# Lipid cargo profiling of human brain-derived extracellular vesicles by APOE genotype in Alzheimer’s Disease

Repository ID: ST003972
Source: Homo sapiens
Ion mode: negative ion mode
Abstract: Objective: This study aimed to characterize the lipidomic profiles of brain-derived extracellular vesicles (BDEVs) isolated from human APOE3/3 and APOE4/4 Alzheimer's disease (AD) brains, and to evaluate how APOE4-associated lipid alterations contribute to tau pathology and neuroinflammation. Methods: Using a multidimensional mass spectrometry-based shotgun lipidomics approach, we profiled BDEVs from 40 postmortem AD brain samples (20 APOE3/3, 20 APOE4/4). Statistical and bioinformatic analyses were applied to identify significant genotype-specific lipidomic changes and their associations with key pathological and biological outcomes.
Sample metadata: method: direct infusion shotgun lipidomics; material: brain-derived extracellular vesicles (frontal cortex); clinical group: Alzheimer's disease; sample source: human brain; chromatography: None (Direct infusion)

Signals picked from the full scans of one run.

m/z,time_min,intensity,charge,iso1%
916.523,0.76,8.0e4,-,-
792.556,0.78,1.5e5,-,-
751.529,0.78,1.2e5,-,-
804.540,0.79,1.3e5,-,-
715.004,0.79,9.6e4,-,-
745.504,0.80,1.5e5,-,-
918.545,0.80,1.1e5,-,-
833.649,0.80,1.1e5,-,-
976.932,0.80,1.0e5,-,-
874.675,0.80,8.8e4,-,-
764.538,0.80,8.6e4,-,-
886.655,0.80,8.5e4,-,-
788.582,0.80,8.5e4,-,-
762.522,0.83,3.1e5,-,-
837.624,0.83,1.2e5,-,-
848.655,0.83,1.0e5,-,-
782.570,0.83,9.5e4,-,-
630.208,0.84,9.2e4,-,-
790.538,0.85,2.7e5,-,-
822.564,0.85,1.5e5,-,-
889.582,0.85,1.1e5,-,-
740.539,0.85,9.8e4,-,-
727.530,0.85,9.1e4,-,-
627.533,0.85,8.6e4,-,-
914.504,0.85,8.0e4,-,-
792.555,0.85,1.7e5,-,-
914.586,0.85,1.4e5,-,-
870.624,0.85,8.7e4,-,-
601.324,0.85,8.2e4,-,-
870.515,0.86,9.1e4,-,-
838.525,0.86,9.0e4,-,-
757.504,0.87,1.1e5,-,-
802.541,0.87,1.1e5,-,-
860.538,0.90,1.1e5,-,-
788.583,0.90,9.5e4,-,-
853.509,0.91,9.2e4,-,-
703.507,0.91,8.2e4,-,-
562.316,0.91,8.2e4,-,-
933.537,0.92,2.2e5,-,-
739.005,0.92,1.3e5,-,-
